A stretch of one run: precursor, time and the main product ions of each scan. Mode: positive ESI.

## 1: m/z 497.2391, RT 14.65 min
91.054: 551
105.070: 320
135.044: 210
145.101: 808
147.044: 1980
147.116: 222
148.047: 253
163.111: 514
173.094: 532
191.106: 9999
192.109: 1214
207.139: 395
209.117: 1317
210.119: 265
269.188: 237
287.201: 211
297.188: 283
315.191: 511

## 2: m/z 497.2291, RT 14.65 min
91.054: 584
105.069: 234
107.085: 241
145.100: 760
147.044: 1749
147.116: 247
148.046: 222
163.112: 496
173.095: 462
191.106: 9999
192.110: 1442
207.139: 402
209.118: 1501
269.189: 213
297.182: 288
315.194: 446

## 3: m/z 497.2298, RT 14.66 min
91.055: 574
105.070: 237
107.085: 274
145.101: 669
147.044: 1987
147.114: 246
148.047: 221
163.111: 501
173.095: 568
191.106: 9999
192.110: 1085
207.138: 296
209.117: 1362
210.123: 202
269.189: 202
297.185: 295
315.195: 446

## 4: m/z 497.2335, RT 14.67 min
91.054: 692
105.070: 232
107.085: 226
145.101: 843
147.044: 1750
147.116: 291
161.096: 202
163.112: 491
173.096: 519
191.106: 9999
192.110: 1194
207.140: 257
209.117: 1445
297.183: 366
315.195: 387

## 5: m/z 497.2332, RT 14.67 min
91.055: 561
105.070: 317
107.085: 298
145.100: 721
147.043: 1781
147.116: 259
148.046: 310
161.096: 236
163.111: 608
173.096: 434
191.106: 9999
192.110: 1186
207.138: 356
209.117: 1470
210.121: 257
269.194: 210
297.181: 285
315.192: 450

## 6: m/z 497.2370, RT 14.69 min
91.055: 679
105.070: 305
107.086: 263
145.101: 870
147.044: 2032
147.115: 217
163.113: 424
173.096: 469
191.107: 9999
192.110: 1167
207.137: 397
209.117: 1389
287.197: 200
297.186: 354
315.194: 389

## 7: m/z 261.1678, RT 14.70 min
83.097: 551
91.055: 1257
93.069: 904
95.086: 1312
105.068: 1852
106.071: 584
107.088: 760
109.098: 705
117.073: 738
118.100: 705
119.087: 1102
121.101: 1158
130.073: 860
131.085: 1400
133.107: 1113
143.078: 629
145.101: 9999
146.104: 1047
159.117: 4277
160.120: 551
161.131: 959
173.130: 2215
201.164: 5292
219.174: 771

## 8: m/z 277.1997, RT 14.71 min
67.054: 1965
69.070: 1063
70.076: 491
77.040: 823
79.054: 6738
81.069: 3239
91.055: 3210
93.070: 9999
94.074: 582
95.088: 1183
105.071: 1544
107.086: 5126
109.098: 832
110.104: 542
117.068: 722
121.100: 3921
131.092: 632
133.097: 782
135.117: 1745
149.130: 873
157.109: 692

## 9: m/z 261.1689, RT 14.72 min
67.054: 603
79.054: 1065
81.071: 784
91.059: 693
93.073: 954
95.086: 2492
105.072: 1678
107.084: 1517
108.094: 673
117.071: 2301
119.084: 1498
121.102: 1698
130.072: 693
131.086: 2934
133.101: 1025
135.089: 583
143.099: 633
145.101: 9999
146.105: 1638
147.130: 593
158.106: 763
159.118: 5746
160.118: 854
163.121: 804
173.132: 2422
201.162: 6884
202.173: 1417
219.180: 784

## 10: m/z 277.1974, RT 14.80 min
67.053: 2773
69.072: 884
71.049: 464
77.039: 848
79.055: 6044
80.056: 595
81.071: 2712
91.054: 3203
92.055: 516
93.069: 9999
94.072: 1076
95.049: 717
95.084: 1539
105.071: 2389
107.086: 4619
109.100: 665
119.087: 638
121.101: 3840
131.088: 1199
133.101: 1566
135.116: 2651
143.082: 648
145.100: 525
149.133: 1242
157.098: 1067
161.131: 455
189.155: 464
199.150: 516

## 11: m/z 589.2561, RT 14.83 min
91.054: 1042
105.080: 648
145.100: 617
147.115: 709
163.117: 536
173.098: 718
191.109: 9999
192.108: 1448
203.180: 506
209.123: 3037
255.248: 638
273.084: 597
327.118: 557
381.171: 1093
504.270: 810
553.241: 587
571.342: 709

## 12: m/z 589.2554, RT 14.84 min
85.058: 466
91.054: 735
134.894: 358
147.047: 398
163.132: 364
173.095: 654
191.106: 9999
192.105: 1039
209.114: 2529
273.078: 897
274.071: 405
274.108: 378
381.168: 864
381.231: 412
382.171: 520
405.165: 479
504.291: 351
526.264: 351
553.328: 337
571.272: 412

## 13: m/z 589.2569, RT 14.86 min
105.071: 381
145.103: 749
147.051: 351
147.077: 417
147.116: 320
163.111: 919
173.089: 333
191.107: 9999
192.110: 1457
209.117: 2315
210.120: 490
273.102: 502
285.103: 363
379.141: 405
381.174: 707
382.175: 435
469.860: 381
525.270: 327
571.371: 302

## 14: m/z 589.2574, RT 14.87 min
91.053: 550
145.098: 763
163.114: 809
174.096: 336
191.105: 9999
192.111: 1229
195.127: 323
209.118: 2206
271.197: 589
273.070: 401
285.084: 427
379.143: 433
381.174: 879
405.151: 323
405.208: 349
406.184: 518
461.399: 336
571.256: 317

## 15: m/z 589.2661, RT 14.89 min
91.054: 1055
145.101: 479
147.051: 366
147.114: 583
163.114: 1009
173.098: 434
191.106: 9999
192.111: 882
209.115: 3261
273.074: 546
285.079: 636
381.169: 554
382.156: 411
525.238: 374
525.294: 449
571.340: 441

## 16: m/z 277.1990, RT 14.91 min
67.054: 1236
69.070: 961
77.037: 1245
79.054: 6083
80.056: 289
81.071: 1974
83.085: 426
85.069: 260
91.056: 2452
93.070: 9999
94.073: 857
95.087: 1572
97.104: 265
99.055: 308
105.069: 743
107.084: 3437
109.100: 1160
119.086: 658
121.102: 2746
122.105: 260
131.085: 275
133.101: 762
135.116: 2112
147.113: 360
149.136: 426
157.103: 265
159.114: 402
161.152: 303

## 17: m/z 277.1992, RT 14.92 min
67.055: 2240
69.070: 694
77.038: 834
79.054: 5576
81.069: 1681
83.088: 302
91.054: 2402
93.070: 9999
94.071: 991
95.085: 1681
97.101: 500
105.046: 424
105.070: 1108
107.086: 4118
107.138: 324
108.089: 392
109.100: 622
110.106: 334
117.070: 342
119.085: 622
121.101: 2344
131.088: 324
133.101: 820
135.115: 1302
136.122: 334
147.121: 293
149.135: 834
235.155: 279

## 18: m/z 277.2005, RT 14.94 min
67.054: 2121
69.069: 1272
71.051: 622
77.039: 1439
79.054: 8266
80.056: 616
81.026: 462
81.070: 2342
82.074: 462
83.085: 643
91.054: 3347
93.070: 9999
94.072: 1291
95.086: 1781
97.101: 375
105.070: 1626
107.086: 4646
108.088: 468
109.099: 930
119.086: 1011
121.101: 3459
122.105: 455
133.104: 743
135.116: 2148
136.122: 629
143.083: 375
145.103: 629
149.133: 428

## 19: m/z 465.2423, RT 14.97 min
69.068: 1784
81.070: 4978
93.071: 4550
95.086: 8373
107.047: 1649
107.085: 5678
109.102: 4875
121.102: 5585
131.086: 1743
133.098: 3278
135.117: 5385
145.101: 2046
147.044: 9384
149.058: 3142
149.134: 9999
151.074: 2890
163.147: 4353
165.055: 7753
177.087: 2380
177.162: 2976
185.096: 2119
191.105: 1942
199.151: 2296
219.136: 2369
231.102: 1660
245.152: 2014
255.214: 3664
301.219: 3830

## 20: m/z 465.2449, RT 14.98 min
69.070: 2202
81.070: 6655
83.086: 1855
93.072: 3584
95.086: 7128
105.071: 2004
107.085: 5800
109.101: 7641
121.100: 5336
123.115: 1693
125.059: 1926
133.100: 2441
135.117: 3986
147.042: 8398
147.117: 1560
149.059: 2724
149.131: 9999
150.137: 1609
163.147: 2822
165.056: 6127
177.092: 1538
177.162: 3098
185.098: 1905
191.107: 1990
219.134: 2688
245.155: 2329
255.211: 3859
301.215: 5449

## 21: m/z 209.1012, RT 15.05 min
67.055: 1056
71.047: 752
79.054: 3091
81.070: 1977
83.047: 922
91.054: 6694
93.069: 3584
103.051: 1315
105.071: 3942
106.075: 876
107.047: 1697
107.087: 1584
117.071: 2785
119.060: 865
119.084: 2191
129.071: 809
130.077: 1461
135.043: 5966
135.121: 752
136.047: 978
143.088: 944
145.102: 9999
146.102: 708
147.080: 2551
149.058: 663
163.109: 2033
173.100: 1393
191.112: 1595

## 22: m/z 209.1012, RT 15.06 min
67.057: 646
77.041: 884
79.054: 1913
81.070: 1837
91.055: 3715
93.071: 2448
105.070: 4123
106.073: 663
107.049: 1020
107.086: 816
117.068: 2746
119.085: 1717
129.073: 1233
130.078: 1640
131.048: 731
131.085: 978
133.021: 544
133.109: 621
135.044: 6054
135.114: 1531
145.101: 9999
146.101: 663
147.079: 799
149.057: 1471
158.074: 672
163.111: 1327
173.094: 1182
191.106: 1394

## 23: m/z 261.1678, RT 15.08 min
67.054: 593
81.071: 696
91.055: 915
93.067: 673
95.086: 1300
105.069: 1243
107.083: 777
109.101: 1001
117.069: 2590
119.083: 926
121.097: 909
130.076: 1001
131.085: 1639
133.104: 644
134.106: 460
135.117: 1202
145.102: 9999
146.101: 1249
147.112: 598
158.109: 633
159.117: 4787
160.122: 621
161.129: 638
163.115: 414
173.130: 932
201.162: 4431
202.165: 748
219.178: 737

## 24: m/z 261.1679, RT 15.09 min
69.071: 594
79.056: 402
81.068: 1365
91.054: 770
93.070: 1207
95.086: 1767
105.070: 1566
107.085: 846
109.102: 1160
117.070: 1786
119.086: 994
121.101: 896
130.080: 569
131.086: 1094
133.099: 1016
135.117: 1204
143.088: 601
145.101: 9999
146.103: 1069
149.094: 418
159.116: 4377
160.123: 701
161.128: 783
163.111: 585
173.135: 1185
201.164: 6445
202.168: 1163
219.173: 947

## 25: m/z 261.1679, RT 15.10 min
67.053: 444
69.069: 644
79.054: 484
81.070: 1346
91.057: 804
93.070: 991
95.087: 1658
105.069: 1770
107.086: 1158
109.102: 1152
117.070: 2198
119.088: 867
121.100: 1149
130.075: 472
131.086: 1781
133.101: 994
135.116: 785
143.085: 449
145.101: 9999
146.104: 1105
147.117: 703
159.117: 4943
160.120: 771
163.110: 579
173.132: 1249
201.164: 6113
202.168: 857
219.173: 965

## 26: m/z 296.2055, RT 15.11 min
79.053: 1390
81.068: 2342
91.054: 776
93.067: 925
95.086: 2661
97.064: 803
99.082: 655
105.068: 1114
107.087: 1877
109.101: 1256
117.069: 1579
119.086: 1634
121.101: 1918
131.084: 1742
133.099: 1371
135.116: 2073
145.101: 8529
146.106: 1141
147.111: 999
159.117: 7060
160.122: 871
161.135: 1390
163.116: 864
173.130: 925
191.178: 911
201.163: 9999
202.167: 2593
219.175: 4045

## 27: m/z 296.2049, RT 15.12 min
81.070: 1708
83.083: 427
91.053: 1014
93.069: 645
95.085: 1428
97.063: 1143
105.069: 1090
107.084: 929
109.102: 760
117.068: 1081
119.084: 987
121.103: 1147
131.084: 1669
132.088: 445
133.100: 1197
134.102: 387
135.115: 2059
145.103: 5283
159.117: 6303
160.119: 516
161.130: 1504
162.132: 405
163.114: 1152
173.133: 1477
201.162: 9999
202.165: 1908
219.173: 3479
220.177: 743

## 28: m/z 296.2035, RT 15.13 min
81.070: 2217
91.053: 995
93.068: 985
95.088: 1028
97.065: 611
99.082: 535
105.068: 1279
107.085: 1610
109.101: 1554
111.082: 531
117.071: 1567
119.085: 871
121.101: 1293
131.087: 1687
133.099: 1094
134.102: 540
135.116: 2042
145.101: 5927
146.107: 942
149.134: 587
159.117: 6547
161.135: 1203
163.113: 957
173.133: 1084
201.164: 9999
202.165: 1042
219.173: 3979
220.172: 644

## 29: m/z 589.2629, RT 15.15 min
91.055: 562
135.044: 292
136.072: 271
145.104: 451
147.046: 520
165.040: 286
173.095: 605
177.088: 329
191.107: 9999
192.109: 1459
209.115: 2202
210.118: 446
285.065: 398
317.210: 308
379.154: 302
381.162: 530
453.227: 260
553.254: 323
554.271: 286
571.269: 573
572.256: 382

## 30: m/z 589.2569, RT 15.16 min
91.051: 474
145.100: 299
146.099: 349
147.115: 411
163.106: 693
173.097: 564
191.107: 9999
192.108: 1387
193.109: 327
209.115: 3225
210.119: 338
313.252: 304
381.171: 981
405.184: 304
423.216: 338
469.373: 304
571.244: 547

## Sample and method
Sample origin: Eremophila arenaria
Mass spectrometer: micrOTOF-Q II
This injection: material: leaf extract; phylogenetic clade: h; setting: eremean
Data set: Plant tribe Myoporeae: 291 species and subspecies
